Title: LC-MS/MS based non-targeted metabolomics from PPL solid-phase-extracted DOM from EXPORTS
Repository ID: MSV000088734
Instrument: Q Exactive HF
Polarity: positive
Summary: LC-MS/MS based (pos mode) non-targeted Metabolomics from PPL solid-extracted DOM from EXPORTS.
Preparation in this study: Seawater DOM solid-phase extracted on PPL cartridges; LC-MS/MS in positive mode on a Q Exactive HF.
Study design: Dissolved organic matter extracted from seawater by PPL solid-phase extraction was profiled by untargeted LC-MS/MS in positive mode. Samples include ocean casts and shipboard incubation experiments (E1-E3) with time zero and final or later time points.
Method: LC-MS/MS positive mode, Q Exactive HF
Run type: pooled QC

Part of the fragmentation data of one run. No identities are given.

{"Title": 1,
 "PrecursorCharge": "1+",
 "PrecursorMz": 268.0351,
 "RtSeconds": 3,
 "Mz": [71.006, 73.047, 74.047, 74.051, 91.058, 92.058, 92.063, 179.928, 226.044, 227.021, 228.022, 229.002, 230.001, 241.949, 249.989, 252.005, 253.984, 266.020, 268.036],
 "rel_int": [15, 100, 22, 12, 93, 17, 7, 4, 9, 5, 9, 17, 32, 5, 5, 13, 31, 35, 33]}

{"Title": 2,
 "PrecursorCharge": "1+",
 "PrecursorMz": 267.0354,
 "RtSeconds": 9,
 "Mz": [73.047, 91.058, 211.027, 225.042, 227.023, 229.002, 247.012, 248.990, 251.005, 252.983, 265.020, 267.035],
 "rel_int": [100, 94, 6, 6, 11, 35, 7, 5, 8, 29, 23, 24]}

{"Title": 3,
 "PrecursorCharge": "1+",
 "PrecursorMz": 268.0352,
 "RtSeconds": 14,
 "Mz": [71.006, 73.047, 74.047, 74.051, 91.058, 92.058, 99.989, 211.993, 226.043, 228.023, 229.003, 230.001, 248.013, 249.989, 252.005, 252.982, 253.984, 266.020, 268.036],
 "rel_int": [17, 95, 28, 17, 100, 22, 5, 6, 6, 10, 18, 34, 8, 8, 13, 5, 43, 33, 34]}

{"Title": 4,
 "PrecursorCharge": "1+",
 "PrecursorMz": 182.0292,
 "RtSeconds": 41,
 "Mz": [80.946, 116.967, 130.982, 144.998, 156.998, 158.979, 159.013],
 "rel_int": [8, 17, 23, 10, 7, 6, 100]}

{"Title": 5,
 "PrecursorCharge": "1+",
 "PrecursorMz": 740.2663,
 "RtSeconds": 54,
 "Mz": [57.071, 74.097, 150.889, 303.339],
 "rel_int": [12, 100, 7, 16]}

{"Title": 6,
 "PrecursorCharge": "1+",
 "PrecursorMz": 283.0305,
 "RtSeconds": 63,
 "Mz": [89.060, 218.216, 266.999, 268.977, 283.027],
 "rel_int": [6, 20, 14, 100, 5]}

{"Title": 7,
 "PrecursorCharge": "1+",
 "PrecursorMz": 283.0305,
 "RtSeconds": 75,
 "Mz": [89.060, 218.215, 267.000, 268.977],
 "rel_int": [8, 16, 16, 100]}

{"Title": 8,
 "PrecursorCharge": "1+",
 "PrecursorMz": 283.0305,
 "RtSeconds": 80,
 "Mz": [89.060, 91.901, 218.227, 238.803, 239.089, 266.998, 268.977],
 "rel_int": [8, 4, 16, 6, 6, 13, 100]}

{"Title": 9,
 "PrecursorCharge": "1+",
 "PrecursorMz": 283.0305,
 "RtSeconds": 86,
 "Mz": [89.060, 222.250, 239.089, 266.999, 268.978],
 "rel_int": [16, 9, 16, 16, 100]}

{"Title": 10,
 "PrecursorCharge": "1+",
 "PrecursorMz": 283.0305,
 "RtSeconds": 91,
 "Mz": [89.060, 218.224, 266.999, 268.977],
 "rel_int": [13, 26, 15, 100]}

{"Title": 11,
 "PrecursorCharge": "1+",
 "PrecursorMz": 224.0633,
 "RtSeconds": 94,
 "Mz": [74.097, 102.949, 137.964, 153.959, 155.975, 156.983, 159.946, 172.975, 174.954, 176.969, 177.957, 186.084, 187.093, 190.985, 192.964, 199.149, 199.986, 200.972, 201.054, 208.033, 215.981, 219.017, 224.060],
 "rel_int": [7, 13, 11, 16, 71, 13, 12, 13, 18, 15, 49, 10, 37, 45, 64, 7, 16, 41, 9, 9, 9, 12, 100]}

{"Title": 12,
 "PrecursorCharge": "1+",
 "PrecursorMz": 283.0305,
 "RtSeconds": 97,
 "Mz": [89.060, 224.237, 266.999, 268.977],
 "rel_int": [25, 8, 12, 100]}

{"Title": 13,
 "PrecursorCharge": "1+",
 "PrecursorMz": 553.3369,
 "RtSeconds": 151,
 "Mz": [74.097, 135.898, 139.036, 303.327, 324.303, 327.201, 400.293],
 "rel_int": [100, 6, 6, 7, 7, 15, 11]}

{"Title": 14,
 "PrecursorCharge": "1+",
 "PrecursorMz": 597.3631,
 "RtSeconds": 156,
 "Mz": [57.071, 74.097, 89.060, 222.047, 371.227, 444.316],
 "rel_int": [5, 100, 5, 4, 13, 16]}

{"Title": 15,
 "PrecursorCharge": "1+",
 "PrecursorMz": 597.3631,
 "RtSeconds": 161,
 "Mz": [55.059, 57.071, 74.097, 178.123, 218.196, 285.073, 303.332, 371.227, 444.314, 484.738],
 "rel_int": [4, 6, 100, 6, 21, 6, 9, 11, 13, 6]}

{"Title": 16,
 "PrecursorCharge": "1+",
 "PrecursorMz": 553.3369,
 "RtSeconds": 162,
 "Mz": [74.097, 127.858, 223.831, 305.047, 327.202, 400.288, 533.103],
 "rel_int": [100, 5, 7, 5, 12, 15, 5]}

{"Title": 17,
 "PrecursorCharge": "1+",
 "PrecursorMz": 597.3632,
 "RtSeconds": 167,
 "Mz": [57.071, 74.097, 120.915, 144.022, 218.199, 303.327, 371.228, 444.317],
 "rel_int": [6, 100, 4, 4, 19, 6, 11, 13]}

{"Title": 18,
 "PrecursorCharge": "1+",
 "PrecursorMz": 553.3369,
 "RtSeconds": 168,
 "Mz": [74.097, 128.033, 169.058, 303.325, 327.201, 400.290],
 "rel_int": [100, 4, 4, 6, 11, 15]}

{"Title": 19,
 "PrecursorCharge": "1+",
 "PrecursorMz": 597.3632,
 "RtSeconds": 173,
 "Mz": [57.071, 74.097, 89.060, 371.227, 444.316],
 "rel_int": [5, 100, 4, 13, 13]}

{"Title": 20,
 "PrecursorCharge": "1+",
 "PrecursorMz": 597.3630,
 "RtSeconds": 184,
 "Mz": [57.071, 74.097, 217.984, 371.228, 444.315],
 "rel_int": [5, 100, 9, 11, 15]}

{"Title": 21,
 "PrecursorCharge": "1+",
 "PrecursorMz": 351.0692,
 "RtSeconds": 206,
 "Mz": [173.095, 205.085, 287.106, 351.069],
 "rel_int": [26, 100, 5, 94]}

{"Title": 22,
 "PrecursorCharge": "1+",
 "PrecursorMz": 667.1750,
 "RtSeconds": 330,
 "Mz": [73.048, 74.097, 91.058, 117.852, 149.046, 167.056, 216.767, 225.043, 239.095, 285.009, 299.061, 303.313, 313.895, 355.045, 356.048, 357.043, 359.028, 510.441],
 "rel_int": [24, 13, 50, 5, 7, 22, 28, 11, 9, 9, 5, 7, 4, 100, 37, 80, 35, 5]}

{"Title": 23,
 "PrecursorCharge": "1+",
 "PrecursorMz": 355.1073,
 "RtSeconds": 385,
 "Mz": [73.047, 91.058, 92.857, 114.074, 121.118, 130.841, 223.872, 243.088, 244.096, 257.103, 259.119, 268.980, 280.928, 285.010, 303.022, 305.070],
 "rel_int": [56, 100, 4, 10, 4, 4, 5, 11, 10, 10, 35, 10, 4, 79, 5, 38]}

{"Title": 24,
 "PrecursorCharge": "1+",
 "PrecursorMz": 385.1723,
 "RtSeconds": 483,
 "Mz": [57.071, 74.097, 303.335, 347.963],
 "rel_int": [13, 100, 10, 6]}

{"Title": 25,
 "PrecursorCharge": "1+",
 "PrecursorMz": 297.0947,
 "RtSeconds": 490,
 "Mz": [68.047, 73.047, 74.097, 76.947, 91.058, 181.084, 225.073, 238.793, 266.999, 281.053, 283.031, 297.095],
 "rel_int": [10, 39, 17, 10, 17, 71, 51, 10, 36, 23, 100, 15]}

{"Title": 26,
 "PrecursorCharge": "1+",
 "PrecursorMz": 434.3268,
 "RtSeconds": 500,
 "Mz": [57.071, 67.919, 74.097, 217.187, 297.220, 303.321, 343.225],
 "rel_int": [11, 5, 100, 38, 11, 8, 10]}

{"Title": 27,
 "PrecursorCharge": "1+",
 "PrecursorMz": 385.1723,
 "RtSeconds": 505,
 "Mz": [57.070, 74.097, 219.920, 322.281],
 "rel_int": [11, 100, 14, 4]}

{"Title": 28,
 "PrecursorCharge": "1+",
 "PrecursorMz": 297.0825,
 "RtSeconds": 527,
 "Mz": [73.047, 91.057, 145.101, 195.116, 209.131, 236.157, 237.163, 251.179, 266.999, 276.847, 281.051, 282.162, 283.031],
 "rel_int": [17, 22, 57, 22, 10, 15, 10, 33, 40, 10, 17, 25, 100]}

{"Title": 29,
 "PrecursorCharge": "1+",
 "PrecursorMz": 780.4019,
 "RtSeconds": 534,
 "Mz": [57.071, 67.991, 74.097, 303.334, 507.237],
 "rel_int": [10, 5, 100, 7, 5]}

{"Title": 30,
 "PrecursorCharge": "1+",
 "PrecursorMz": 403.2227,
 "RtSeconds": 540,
 "Mz": [74.097, 114.113, 135.992, 218.118, 232.154, 272.884, 284.092, 301.678, 302.103, 303.330, 330.132],
 "rel_int": [10, 4, 5, 5, 5, 4, 100, 4, 24, 7, 6]}

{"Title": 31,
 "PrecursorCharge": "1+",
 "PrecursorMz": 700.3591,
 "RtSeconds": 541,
 "Mz": [268.097, 286.108, 314.138],
 "rel_int": [100, 16, 17]}

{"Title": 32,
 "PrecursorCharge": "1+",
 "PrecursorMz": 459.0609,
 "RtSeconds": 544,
 "Mz": [57.892, 218.975, 241.109, 313.131],
 "rel_int": [5, 17, 11, 100]}

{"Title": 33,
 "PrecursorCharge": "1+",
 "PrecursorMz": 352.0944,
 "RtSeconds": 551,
 "Mz": [69.060, 74.097, 212.783, 217.767, 230.283, 303.340, 334.105],
 "rel_int": [17, 36, 22, 92, 19, 24, 100]}

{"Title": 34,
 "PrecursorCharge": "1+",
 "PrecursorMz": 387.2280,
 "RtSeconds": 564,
 "Mz": [74.097, 138.910, 184.089, 221.757, 221.777, 268.097, 286.108],
 "rel_int": [16, 5, 5, 6, 6, 100, 14]}

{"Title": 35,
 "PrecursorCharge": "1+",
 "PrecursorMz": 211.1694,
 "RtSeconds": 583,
 "Mz": [55.055, 57.071, 67.055, 69.071, 71.050, 71.086, 81.070, 83.086, 85.065, 85.102, 95.050, 95.086, 97.102, 109.066, 109.101, 113.060, 119.958, 123.081, 123.117, 127.076, 137.096, 141.070, 141.091, 153.091, 155.107, 165.163, 169.102, 211.168],
 "rel_int": [31, 36, 21, 49, 10, 39, 27, 41, 14, 18, 11, 100, 25, 10, 75, 10, 8, 66, 27, 17, 15, 8, 21, 16, 8, 21, 12, 70]}

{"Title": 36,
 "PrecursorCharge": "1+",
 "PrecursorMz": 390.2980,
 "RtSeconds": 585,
 "Mz": [56.940, 57.071, 65.967, 74.097, 195.971, 218.191, 380.290, 390.299],
 "rel_int": [2, 2, 2, 26, 2, 11, 2, 100]}

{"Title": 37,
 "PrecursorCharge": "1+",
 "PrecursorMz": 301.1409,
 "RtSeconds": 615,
 "Mz": [62.983, 69.070, 175.149, 208.034, 301.140],
 "rel_int": [3, 4, 4, 4, 100]}

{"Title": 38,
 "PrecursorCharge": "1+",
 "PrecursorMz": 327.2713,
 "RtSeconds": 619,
 "Mz": [69.071, 77.006, 81.070, 95.016, 95.086, 118.032, 216.788, 216.815, 303.323, 310.310],
 "rel_int": [4, 40, 5, 100, 5, 14, 6, 6, 4, 6]}

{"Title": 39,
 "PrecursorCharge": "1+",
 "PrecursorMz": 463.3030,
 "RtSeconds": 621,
 "Mz": [51.005, 74.097, 133.081, 299.062, 463.301],
 "rel_int": [4, 13, 5, 8, 100]}

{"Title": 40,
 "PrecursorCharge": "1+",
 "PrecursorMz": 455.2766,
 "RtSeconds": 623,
 "Mz": [59.942, 74.097, 93.051, 200.917],
 "rel_int": [24, 100, 18, 23]}

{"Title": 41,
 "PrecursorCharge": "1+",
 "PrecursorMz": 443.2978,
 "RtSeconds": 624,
 "Mz": [74.097, 90.977, 162.058, 185.030, 217.106, 219.277, 275.110, 365.144, 385.290, 443.295],
 "rel_int": [14, 5, 4, 3, 4, 5, 50, 4, 9, 100]}

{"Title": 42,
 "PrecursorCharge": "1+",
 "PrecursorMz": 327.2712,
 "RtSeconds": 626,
 "Mz": [77.006, 95.016, 109.032, 118.032, 327.272],
 "rel_int": [36, 100, 4, 15, 16]}

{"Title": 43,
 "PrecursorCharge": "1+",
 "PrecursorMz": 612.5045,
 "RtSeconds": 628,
 "Mz": [57.071, 58.939, 71.917, 73.047, 74.097, 91.058, 217.134, 228.895, 239.095, 303.328, 320.258, 356.079, 357.070, 475.106],
 "rel_int": [9, 4, 4, 9, 100, 14, 28, 5, 7, 11, 4, 4, 10, 5]}

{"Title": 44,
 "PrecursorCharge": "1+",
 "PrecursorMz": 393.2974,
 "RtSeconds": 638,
 "Mz": [59.055, 74.097, 75.100, 90.977, 220.223, 281.174, 393.297],
 "rel_int": [3, 15, 4, 3, 10, 4, 100]}

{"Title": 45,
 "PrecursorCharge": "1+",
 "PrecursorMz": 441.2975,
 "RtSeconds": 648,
 "Mz": [74.097, 101.061, 101.860, 119.005, 124.863, 129.988, 152.021, 217.902, 217.928, 315.155, 441.296],
 "rel_int": [18, 4, 4, 4, 4, 9, 5, 14, 12, 11, 100]}

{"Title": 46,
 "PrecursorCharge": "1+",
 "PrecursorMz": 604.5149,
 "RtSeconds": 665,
 "Mz": [57.071, 74.097, 303.323, 387.734],
 "rel_int": [7, 100, 10, 6]}

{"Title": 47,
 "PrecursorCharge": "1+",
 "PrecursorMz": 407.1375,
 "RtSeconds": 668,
 "Mz": [57.071, 74.097, 122.869, 219.941, 219.964, 283.164],
 "rel_int": [12, 100, 5, 10, 10, 6]}

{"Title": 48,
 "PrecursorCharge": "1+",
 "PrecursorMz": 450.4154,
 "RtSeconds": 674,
 "Mz": [57.071, 74.097],
 "rel_int": [12, 100]}

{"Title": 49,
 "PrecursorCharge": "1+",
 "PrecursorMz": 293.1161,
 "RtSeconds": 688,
 "Mz": [57.071, 74.097],
 "rel_int": [10, 100]}

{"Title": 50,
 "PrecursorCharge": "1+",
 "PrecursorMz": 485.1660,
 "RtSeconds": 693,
 "Mz": [57.071, 74.097, 186.048, 217.099, 217.125, 302.327, 303.322],
 "rel_int": [11, 100, 5, 11, 15, 5, 8]}

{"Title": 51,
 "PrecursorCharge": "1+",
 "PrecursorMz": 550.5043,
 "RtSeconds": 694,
 "Mz": [57.071, 74.097, 262.710, 433.944, 486.444, 495.834, 497.326],
 "rel_int": [14, 100, 5, 5, 6, 10, 5]}
